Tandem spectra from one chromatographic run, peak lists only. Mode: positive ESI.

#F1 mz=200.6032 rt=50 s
{MZ=110.071|INT=35, MZ=120.079|INT=100, MZ=121.080|INT=8, MZ=128.949|INT=13, MZ=132.081|INT=13, MZ=146.057|INT=11, MZ=162.104|INT=13, MZ=169.076|INT=10, MZ=171.100|INT=11, MZ=178.055|INT=9}

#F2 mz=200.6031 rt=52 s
{MZ=86.103|INT=14, MZ=103.052|INT=15, MZ=110.069|INT=49, MZ=111.073|INT=20, MZ=118.062|INT=11, MZ=120.082|INT=100, MZ=155.078|INT=11, MZ=166.076|INT=14, MZ=173.131|INT=14, MZ=188.069|INT=13}

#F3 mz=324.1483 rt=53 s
{MZ=110.072|INT=18, MZ=120.082|INT=24, MZ=130.064|INT=45, MZ=166.059|INT=9, MZ=167.091|INT=13, MZ=195.090|INT=24, MZ=196.089|INT=7, MZ=210.089|INT=9, MZ=219.151|INT=10, MZ=324.145|INT=100}

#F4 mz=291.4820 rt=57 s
{MZ=84.079|INT=33, MZ=86.097|INT=44, MZ=104.054|INT=21, MZ=110.072|INT=100, MZ=143.082|INT=18, MZ=155.082|INT=21, MZ=187.070|INT=17, MZ=219.147|INT=17, MZ=227.115|INT=25, MZ=259.153|INT=16}

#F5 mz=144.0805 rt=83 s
{MZ=84.952|INT=7, MZ=99.044|INT=8, MZ=109.027|INT=9, MZ=117.066|INT=11, MZ=122.024|INT=9, MZ=125.060|INT=6, MZ=128.044|INT=6, MZ=131.976|INT=8, MZ=133.939|INT=8, MZ=144.083|INT=100}

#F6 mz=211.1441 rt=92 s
{MZ=86.100|INT=19, MZ=125.982|INT=21, MZ=151.082|INT=13, MZ=154.073|INT=17, MZ=157.107|INT=10, MZ=159.050|INT=10, MZ=167.118|INT=11, MZ=177.059|INT=9, MZ=183.146|INT=28, MZ=211.145|INT=100}

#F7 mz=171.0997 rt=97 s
{MZ=79.053|INT=5, MZ=84.960|INT=12, MZ=127.113|INT=10, MZ=131.974|INT=12, MZ=143.073|INT=8, MZ=160.083|INT=17, MZ=166.978|INT=11, MZ=171.102|INT=100}

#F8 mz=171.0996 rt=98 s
{MZ=90.037|INT=12, MZ=125.984|INT=8, MZ=126.091|INT=11, MZ=130.008|INT=18, MZ=131.994|INT=8, MZ=141.023|INT=10, MZ=148.039|INT=9, MZ=153.130|INT=7, MZ=158.018|INT=11, MZ=171.100|INT=100}

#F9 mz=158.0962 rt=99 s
{MZ=106.991|INT=12, MZ=125.004|INT=5, MZ=128.951|INT=7, MZ=132.071|INT=7, MZ=143.072|INT=36, MZ=144.071|INT=3, MZ=154.008|INT=5, MZ=158.097|INT=100}

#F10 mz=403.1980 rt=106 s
{MZ=125.073|INT=55, MZ=159.092|INT=100, MZ=256.144|INT=92, MZ=284.139|INT=94, MZ=285.146|INT=20, MZ=288.143|INT=20, MZ=289.117|INT=43, MZ=306.142|INT=44, MZ=385.187|INT=34, MZ=403.202|INT=82}

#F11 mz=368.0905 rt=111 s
{MZ=118.062|INT=11, MZ=185.123|INT=14, MZ=185.983|INT=13, MZ=195.098|INT=8, MZ=211.019|INT=10, MZ=301.069|INT=9, MZ=327.077|INT=11, MZ=345.074|INT=100, MZ=346.094|INT=11, MZ=347.110|INT=9}

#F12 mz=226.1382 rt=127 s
{MZ=86.095|INT=13, MZ=119.048|INT=6, MZ=120.082|INT=6, MZ=125.069|INT=11, MZ=129.100|INT=9, MZ=136.077|INT=29, MZ=171.099|INT=6, MZ=175.116|INT=6, MZ=181.097|INT=100, MZ=185.130|INT=11}

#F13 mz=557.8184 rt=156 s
{MZ=136.076|INT=37, MZ=155.081|INT=16, MZ=217.134|INT=17, MZ=235.145|INT=23, MZ=245.128|INT=15, MZ=263.139|INT=40, MZ=360.192|INT=100, MZ=361.196|INT=21, MZ=426.754|INT=27, MZ=427.255|INT=14}

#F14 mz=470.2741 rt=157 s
{MZ=127.086|INT=17, MZ=155.081|INT=22, MZ=229.155|INT=100, MZ=230.157|INT=11, MZ=342.203|INT=19, MZ=356.200|INT=10, MZ=390.729|INT=9, MZ=404.727|INT=16, MZ=405.228|INT=8, MZ=410.252|INT=9}

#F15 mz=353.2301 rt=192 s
{MZ=79.050|INT=20, MZ=107.047|INT=13, MZ=179.118|INT=50, MZ=235.106|INT=74, MZ=247.220|INT=14, MZ=313.338|INT=18, MZ=317.207|INT=13, MZ=351.191|INT=17, MZ=351.212|INT=20, MZ=353.231|INT=100}

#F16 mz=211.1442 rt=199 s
{MZ=86.094|INT=16, MZ=98.062|INT=7, MZ=114.093|INT=6, MZ=138.129|INT=5, MZ=154.070|INT=9, MZ=183.155|INT=8, MZ=193.006|INT=7, MZ=193.127|INT=6, MZ=200.067|INT=7, MZ=211.145|INT=100}

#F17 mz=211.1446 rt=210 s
{MZ=96.995|INT=3, MZ=98.065|INT=12, MZ=153.068|INT=3, MZ=154.072|INT=3, MZ=165.168|INT=5, MZ=167.152|INT=3, MZ=183.154|INT=6, MZ=185.165|INT=4, MZ=193.081|INT=4, MZ=211.146|INT=100}

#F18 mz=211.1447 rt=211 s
{MZ=81.069|INT=8, MZ=86.094|INT=7, MZ=98.059|INT=22, MZ=100.946|INT=11, MZ=115.004|INT=6, MZ=136.980|INT=6, MZ=143.998|INT=6, MZ=154.080|INT=12, MZ=183.151|INT=6, MZ=211.146|INT=100}

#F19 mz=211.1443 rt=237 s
{MZ=86.091|INT=8, MZ=98.064|INT=6, MZ=115.955|INT=4, MZ=131.929|INT=5, MZ=154.072|INT=6, MZ=179.046|INT=5, MZ=180.093|INT=8, MZ=182.984|INT=6, MZ=183.147|INT=8, MZ=211.146|INT=100}

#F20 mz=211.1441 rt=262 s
{MZ=85.062|INT=10, MZ=86.099|INT=12, MZ=98.055|INT=7, MZ=114.090|INT=16, MZ=126.127|INT=9, MZ=136.092|INT=7, MZ=152.951|INT=7, MZ=154.074|INT=8, MZ=163.038|INT=7, MZ=211.147|INT=100}

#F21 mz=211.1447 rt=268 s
{MZ=86.053|INT=7, MZ=86.096|INT=19, MZ=98.043|INT=6, MZ=139.009|INT=6, MZ=154.077|INT=6, MZ=156.977|INT=6, MZ=168.068|INT=6, MZ=183.068|INT=7, MZ=184.152|INT=7, MZ=211.147|INT=100}

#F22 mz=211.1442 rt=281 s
{MZ=84.952|INT=7, MZ=86.098|INT=12, MZ=98.060|INT=10, MZ=108.927|INT=7, MZ=114.085|INT=11, MZ=125.986|INT=10, MZ=140.146|INT=8, MZ=166.114|INT=7, MZ=183.145|INT=8, MZ=211.146|INT=100}

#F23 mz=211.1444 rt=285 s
{MZ=98.059|INT=8, MZ=127.088|INT=6, MZ=137.064|INT=7, MZ=138.136|INT=9, MZ=140.141|INT=7, MZ=153.063|INT=6, MZ=154.093|INT=6, MZ=155.154|INT=9, MZ=192.105|INT=6, MZ=211.146|INT=100}

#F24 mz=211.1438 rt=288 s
{MZ=98.058|INT=12, MZ=114.091|INT=12, MZ=122.084|INT=7, MZ=123.020|INT=11, MZ=136.983|INT=7, MZ=154.073|INT=13, MZ=155.078|INT=8, MZ=183.145|INT=8, MZ=193.070|INT=7, MZ=211.146|INT=100}

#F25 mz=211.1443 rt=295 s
{MZ=86.067|INT=8, MZ=86.095|INT=23, MZ=98.059|INT=9, MZ=114.093|INT=15, MZ=122.082|INT=5, MZ=151.151|INT=7, MZ=166.120|INT=6, MZ=183.150|INT=7, MZ=194.971|INT=5, MZ=211.146|INT=100}

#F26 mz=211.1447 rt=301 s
{MZ=86.093|INT=13, MZ=101.060|INT=5, MZ=111.079|INT=4, MZ=125.095|INT=4, MZ=125.110|INT=5, MZ=172.854|INT=4, MZ=185.165|INT=5, MZ=187.065|INT=5, MZ=193.101|INT=5, MZ=211.146|INT=100}

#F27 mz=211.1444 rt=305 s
{MZ=86.094|INT=17, MZ=98.057|INT=9, MZ=100.075|INT=8, MZ=114.092|INT=12, MZ=127.085|INT=9, MZ=128.049|INT=10, MZ=154.094|INT=6, MZ=183.147|INT=15, MZ=184.148|INT=6, MZ=211.142|INT=100}

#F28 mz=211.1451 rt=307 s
{MZ=86.097|INT=12, MZ=98.059|INT=21, MZ=99.065|INT=7, MZ=102.973|INT=9, MZ=115.095|INT=8, MZ=138.121|INT=7, MZ=151.084|INT=7, MZ=155.081|INT=9, MZ=157.079|INT=7, MZ=211.146|INT=100}

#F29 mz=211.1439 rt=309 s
{MZ=85.928|INT=13, MZ=86.098|INT=9, MZ=98.059|INT=15, MZ=114.093|INT=12, MZ=138.067|INT=9, MZ=154.077|INT=10, MZ=154.094|INT=9, MZ=183.149|INT=18, MZ=184.077|INT=10, MZ=211.144|INT=100}

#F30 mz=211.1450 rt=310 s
{MZ=86.097|INT=36, MZ=98.065|INT=13, MZ=99.988|INT=9, MZ=110.078|INT=8, MZ=118.917|INT=15, MZ=154.071|INT=8, MZ=166.074|INT=10, MZ=183.144|INT=9, MZ=185.175|INT=9, MZ=211.148|INT=100}

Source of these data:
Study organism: Homo sapiens
Acquired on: maXis
Preparation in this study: Culture supernatant cleaned by Oasis HLB SPE (wash 5% methanol, elute 100% methanol); reverse phase C18 LC-MS, positive ESI, maXis Impact HD.
Material: culture supernatant
Setting: anaerobic
Medium: brain heart infusion broth
Strain: Enterococcus faecium 503
Method: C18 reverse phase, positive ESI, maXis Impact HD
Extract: SPE, 100% methanol elution
Title: HMP cultures full set
MassIVE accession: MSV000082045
